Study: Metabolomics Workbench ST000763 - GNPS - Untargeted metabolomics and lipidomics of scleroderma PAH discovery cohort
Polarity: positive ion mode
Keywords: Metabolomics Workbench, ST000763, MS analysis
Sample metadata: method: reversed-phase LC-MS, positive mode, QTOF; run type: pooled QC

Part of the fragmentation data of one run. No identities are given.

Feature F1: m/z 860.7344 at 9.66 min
Tall: [860.7430,549.4869]
Medium: [843.6992,577.5186,551.5016]
Short: [825.6937,601.5157,587.4637,575.4985,573.4876,313.2716,100.1134,88.1137]

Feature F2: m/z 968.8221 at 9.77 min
Tall: [951.7415,647.4995,623.5026]
Medium: [673.5150,649.5149,621.4830,337.2750]
Short: [951.8072,908.6097,671.4911,645.4933,385.2713,287.2393,269.2240,203.1784]

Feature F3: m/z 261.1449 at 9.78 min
Tall: [160.0342,159.0343,139.9998,98.9765]
Medium: [201.0691,201.0206,200.0237,141.0118,141.0026,99.9824]
Short: [219.1284,201.1284,200.0549,180.1351,160.0031,158.9924,88.1104,71.9532]

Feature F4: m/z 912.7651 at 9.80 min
Tall: [912.7688,603.5314,601.5170]
Medium: [895.7337]
Short: [909.8530,877.7200,625.5161,615.4967,613.4809,599.4979,591.5001,577.5166,575.5065,339.2888,265.2494,100.1128,88.1138,88.0764]

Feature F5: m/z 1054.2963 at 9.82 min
Tall: [1054.2902]
Medium: [429.0873,355.0694]
Short: [1037.2664,577.1240,503.1066,489.0586,415.0351,369.1204,341.0161,295.1019,281.0508,266.9983,221.0838,207.0322,147.0650]

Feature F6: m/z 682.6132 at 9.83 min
Tall: [682.6084,385.3462,369.3510,367.3350]
Short: [665.5951,665.4578,647.5753,297.2405,259.2402,255.2110,243.2095,241.1910,233.2242,227.1803,215.1775,213.1625,159.1148,147.1186]

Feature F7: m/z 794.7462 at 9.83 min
Tall: [577.5081,576.5046,549.4764,521.4449,520.4428,497.4457,496.4424,495.4356]
Medium: [605.5353,579.5225,575.5012,548.4743,523.4631,522.4590,519.4360,494.4270,493.4184]
Short: [578.5208]

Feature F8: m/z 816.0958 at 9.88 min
Tall: [184.0721]
Short: [125.0082]

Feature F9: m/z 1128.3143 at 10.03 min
Tall: [1128.3110]
Medium: [429.0887,355.0693]
Short: [1111.2803,651.1449,577.1248,503.1052,415.0368,369.1232,341.0175,295.1036,281.0507,221.0835,207.0325]

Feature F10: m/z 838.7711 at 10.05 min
Tall: [838.7794]
Medium: [761.4899,88.1125]
Short: [791.5285,779.6150,778.7113,773.5316,761.5165,582.4601,579.5430,551.5195,551.4989,537.4861,523.4821,522.4569,495.4327,184.0754,88.0795]

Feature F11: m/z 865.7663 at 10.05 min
Tall: [578.5217,577.5140,552.5067,88.1133]
Medium: [551.5054,89.1161,88.0768]
Short: [848.7365,606.5453,605.5507,592.4971,585.4713,584.4705,580.5358,550.4858,549.4904]

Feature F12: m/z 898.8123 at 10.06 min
Tall: [881.7487,603.5244,602.5215,601.5113,600.5058,599.4957,598.4906]
Medium: [863.7384,625.5082,597.4850,577.5095,576.5065,575.4998]
Short: [627.5245,626.5212,624.5061,605.5398,604.5360]

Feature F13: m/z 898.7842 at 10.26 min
Tall: [898.7780,881.7530,625.5146,603.5296,601.5141,599.4987,577.5142,575.4992]
Medium: [597.4845]
Short: [863.7451,627.5307,551.4987,549.4855,339.2882,337.2723,313.2729,287.2358,261.2205]

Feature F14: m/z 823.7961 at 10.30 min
Tall: [578.5209,552.5058,550.4896,549.4866,524.4748,523.4711]
Medium: [577.5185,551.5024]
Short: [806.7292,606.5531,605.5503,522.4605,521.4556]

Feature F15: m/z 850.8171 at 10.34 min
Tall: [577.5090,576.5059,553.5088,552.5056,551.4969]
Medium: [579.5234,578.5199,575.5021,550.4897]
Short: [833.7470,605.5406,604.5336,549.4849,548.4753]

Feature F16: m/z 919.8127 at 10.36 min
Tall: [614.8940,613.8902]
Medium: [615.8975]
Short: [612.8841,88.1128]

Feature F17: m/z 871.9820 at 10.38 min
Tall: [854.8314,854.7266,784.5912,597.4910,575.5100,572.5684]
Medium: [784.5589,783.5808,600.5271,598.5985,598.4761,574.5021,574.4760,355.0727,264.2723]
Short: [614.6113,601.5253,147.1109]

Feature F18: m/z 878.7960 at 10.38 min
Tall: [878.7967]
Medium: [604.5258,580.5278,579.5196,578.5146,577.5098]
Short: [876.0059,861.7676,843.7639,607.5491,606.5449,605.5309,603.5232,602.5258,601.5150,581.5312,576.5060,575.4971]

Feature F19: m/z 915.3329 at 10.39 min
Tall: [915.3305,612.8848,611.8787,610.8721]
Medium: [613.8902]
Short: [614.8939,609.8655]

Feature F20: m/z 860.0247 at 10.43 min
Tall: [842.8290,841.8131,772.7620,758.5645,602.5194,588.5940,579.5073,577.5197,563.5112,537.5153]
Medium: [603.5071,601.5463,563.4700,562.4963,265.2664]
Short: [551.5256,551.4924]

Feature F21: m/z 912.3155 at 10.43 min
Tall: [912.3122,591.5325]
Medium: [895.7758,894.8653,610.8715,609.8668,608.8522,607.8544]
Short: [627.5374,625.5130,613.5135,612.8859,611.8787,605.5457,603.5325,601.5154,599.5021,577.5241]

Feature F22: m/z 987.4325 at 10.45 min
Tall: [905.7547]
Medium: [116.1449,88.1134]
Short: [893.7728,867.7325,603.5419,103.1300,102.1265]

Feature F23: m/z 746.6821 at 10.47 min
Tall: [746.6771]
Medium: [369.3470,100.1136]
Short: [744.2834,729.7501,728.4753,605.5522,370.3666,370.3513,317.1757,257.2248,184.0721,83.0916,83.0870,74.0966,55.0563]

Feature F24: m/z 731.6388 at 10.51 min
Tall: [184.0703,59.0629]
Short: [363.1803]

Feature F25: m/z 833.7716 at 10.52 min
Tall: [833.7610,577.5167,551.5009]
Short: [773.5720,605.5503,562.5342,560.5099,549.4799,538.5146,537.5147,536.4941,343.1960]

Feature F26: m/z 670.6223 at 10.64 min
Tall: [670.6293,372.3607,371.3579,370.3551]
Medium: [373.3647,369.3519]
Short: [261.2581,260.2486,245.2166,244.2141,204.1842,176.1512,162.1368,149.1286,148.1201,147.1152]

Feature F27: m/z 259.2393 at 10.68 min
Tall: [259.2406,158.0125,98.9760]
Medium: [200.0666,161.1358,133.1027]
Short: [217.1569,199.1403,199.0421,189.1597,175.1441,147.1200,140.0773,119.0849,109.1064,105.0728,102.1321,81.0713]

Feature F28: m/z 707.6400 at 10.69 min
Tall: [707.6438]
Medium: [59.0629]
Short: [690.7189,648.5418,630.5298,592.4481,410.3823,409.3948,384.3592,370.3455,369.3476,184.0706,165.0902,149.1284]

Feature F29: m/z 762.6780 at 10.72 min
Tall: [762.6750,184.0734,88.0759]
Medium: [88.1137]
Short: [745.7708,534.4918,369.3513,361.1983,360.1864,185.0793,114.0880,100.1113]

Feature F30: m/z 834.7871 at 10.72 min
Tall: [834.7903,561.5205,537.5217]
Medium: [817.7643,575.5008,563.5409,535.5110]
Short: [774.5792,589.5573,577.5196,345.2169,184.0721]

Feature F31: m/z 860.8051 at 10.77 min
Tall: [860.7964,587.5354,563.5407]
Medium: [843.7723,565.5538,561.5240]
Short: [825.7728,759.5739,603.5361,601.5276,589.5594,579.5397,578.5325,575.5005,573.4872,563.5010,559.4991,537.5281]

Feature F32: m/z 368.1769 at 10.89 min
Tall: [368.1738,308.0295,257.2264,147.1182,88.1137]
Medium: [326.1828,280.0891,135.1139,104.9886]
Short: [100.1115]

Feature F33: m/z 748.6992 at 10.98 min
Tall: [748.6963,100.1139]
Medium: [731.7505]
Short: [713.7551,671.5798,629.5294,607.5580,385.2694,370.3559,369.3509,319.1851,184.0653,181.1948,149.1317,83.0859,55.0576]

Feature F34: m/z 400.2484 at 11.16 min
Tall: [400.2495,88.1133]
Short: [383.2788,271.1567,88.0764,74.0989]

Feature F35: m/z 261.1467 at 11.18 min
Tall: [201.0638,200.0606,159.0326,141.0035,98.9746]
Medium: [244.1217,220.0625,219.1144,201.0751,201.0239,200.0241,160.0411,160.0338,159.0045,158.9978,142.0351,99.9770]
Short: [99.9810]

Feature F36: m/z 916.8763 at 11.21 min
Tall: [645.6141,643.5995,619.6028,617.5861]
Medium: [899.9030,899.8359,621.6151,573.4866]
Short: [881.8303,881.5695,671.6315,647.6299,612.8920,603.5472,601.5269,575.4951,369.3645,369.3476]

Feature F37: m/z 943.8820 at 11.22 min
Tall: [926.8585,646.6215,645.6143]
Medium: [670.6207,648.6353,644.6057,643.6005,600.5069]
Short: [672.6350,669.6037,661.6238,647.6296,620.5980,603.5323,599.5125,578.5306,574.4810,369.3489]

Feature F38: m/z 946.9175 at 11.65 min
Tall: [946.9114,673.6464,647.6307]
Medium: [929.8884]
Short: [675.6616,645.6165,603.5331,577.5176]

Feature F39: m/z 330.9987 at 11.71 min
Tall: [314.1443,254.9928,252.9964,176.9872,150.0260,149.0231,98.9843,91.0544]
Medium: [286.9988,271.0455,262.9809,246.0754,206.0913,205.0839,174.9906,92.0575]
Short: [248.9634,104.9924]

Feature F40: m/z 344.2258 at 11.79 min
Tall: [327.0783,327.0082]
Medium: [344.2273,327.2006,251.0004,174.9919,98.9848]
Short: [251.0463,233.0355,215.0252,153.0700,152.0615,88.1135]

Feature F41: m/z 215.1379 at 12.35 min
Tall: [215.1383,173.1274,154.9763,113.9514]
Medium: [198.1309,174.0054,131.9635,131.0821]
Short: [173.0949,157.0948,155.9974,155.0809,128.0910,127.0864,89.0358,85.0424,71.9418,69.9637]

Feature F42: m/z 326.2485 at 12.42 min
Tall: [326.2458,88.1133]
Medium: [309.2277,239.1454]
Short: [309.1676,284.1594,266.1532,266.0116,265.9882,265.9586,225.1244,224.1081,181.0137,127.0868,102.1276,100.1139,89.1169,84.0839]

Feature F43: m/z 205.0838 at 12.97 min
Tall: [187.9939,186.9922,170.9678,169.9662,163.9678,128.9566,127.9562,122.9417]
Medium: [145.9642,119.9803,78.9534]
Short: [188.0916,149.0232,146.9098,145.0523,118.0851,85.9471,63.9308]

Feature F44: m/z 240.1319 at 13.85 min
Tall: [240.1345,127.0865,85.0408]
Short: [223.1573,223.1190,198.1223,198.0876,195.1217,180.9777,156.0769,153.1008,149.0236,139.0877,114.0301,88.1125,84.0825]

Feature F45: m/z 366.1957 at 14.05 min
Tall: [366.1998,279.0932,88.1132]
Medium: [201.0466]
Short: [324.1937,282.1818,263.0170,223.1078]

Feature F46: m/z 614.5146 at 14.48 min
Tall: [614.5147]
Medium: [100.1130]
Short: [597.4557,597.3838,579.5305,579.3751,563.3436,551.2994,549.3186,489.0473,309.0805,309.0450,295.0299,281.0133,266.9974,252.9848,238.9641,83.0867]

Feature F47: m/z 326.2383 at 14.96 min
Tall: [88.1130]
Medium: [309.2274,265.9875,181.0150]
Short: [309.1798,284.1967,284.1626,266.1470,265.9581,239.1680,239.1436,222.0444,127.0864,117.0908,102.1263,100.1112,89.1162,84.0832]

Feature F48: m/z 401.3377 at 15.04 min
Tall: [401.3401,341.0926,88.1133]
Medium: [89.1162]
Short: [384.2867,383.3317,357.0884,341.1947,340.9937,340.9795,314.1720,313.0954,280.9356,269.1060,105.0303,88.0775,74.0972,59.0625]

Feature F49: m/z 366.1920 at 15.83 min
Tall: [279.0930,88.1130]
Medium: [201.0466]
Short: [324.1967,296.9131,282.1825,223.1090,127.0854]

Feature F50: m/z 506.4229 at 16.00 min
Tall: [506.4204,116.1435]
Medium: [88.1133]
Short: [419.2233,102.1275,100.1137]

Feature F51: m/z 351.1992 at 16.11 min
Tall: [351.2026]
Medium: [268.9995,263.0549]
Short: [333.9639,316.9258,309.1978,309.1575,298.9078,274.9757,268.1718,268.1305,264.1692,247.0426,197.1294,186.9953,127.0859,104.9918,88.1133]

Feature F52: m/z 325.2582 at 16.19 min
Tall: [325.2607,88.1133]
Medium: [264.9877,242.1857,238.1561,223.1079]
Short: [308.2560,283.1796,283.1513,266.1485,242.1460,224.1058,220.9707,196.1451,181.0607,139.0142,127.0856,84.0824]

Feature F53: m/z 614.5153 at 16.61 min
Tall: [614.5147]
Medium: [100.1127]
Short: [597.4562,597.3817,579.5309,579.3699,563.3429,554.1987,551.3085,549.3388,521.2596,489.0610,309.0443,295.0304,281.0135,266.9971,252.9845,83.0870]

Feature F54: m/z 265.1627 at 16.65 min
Tall: [265.1648]
Medium: [223.9757,223.1483,223.1192,205.1080,205.0732,205.0366,204.9447,181.0358,149.0211,145.0514,145.0114,88.1134]
Short: [223.0823,204.9961,196.9654,182.1268,103.0053]

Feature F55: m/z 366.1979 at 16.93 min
Tall: [366.1997,279.0930,88.1132]
Medium: [201.0462]
Short: [331.2553,324.1981,223.1065]

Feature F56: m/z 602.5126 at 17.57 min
Tall: [602.5092,88.1134]
Short: [542.2145,525.2132,88.0773]

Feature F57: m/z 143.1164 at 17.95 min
Tall: [143.1184,101.1085,59.0634]
Medium: [102.0931,84.0833]
Short: [101.0723,101.0389,101.0344,101.0070,82.9964,71.0639,60.0849,60.0470,58.0669]

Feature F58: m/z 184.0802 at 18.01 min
Tall: [143.0568,124.0247,101.0099,82.9989]
Medium: [184.0820,101.1090,84.0824]
Short: [143.1128,143.0203,142.0682,127.0863,124.9908,111.0040,101.9498,100.1107,100.0514,59.0607,58.0656]

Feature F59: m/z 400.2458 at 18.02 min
Tall: [400.2468,88.1139,88.0780]
Medium: [339.9659,271.1559,100.1133,74.0995]
Short: [383.2942,383.2781,383.2513,355.1128,339.9924,338.9648,337.9803,279.9361,257.9678,256.9714,233.9041]

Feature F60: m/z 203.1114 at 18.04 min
Tall: [203.1131,143.0551,101.0091,82.9989]
Medium: [173.1085,143.0196]
Short: [168.1068,161.9730,161.0977,151.0762,144.0523,128.9536,125.0194,111.0061,102.0922,101.9482,98.9777,98.0952]
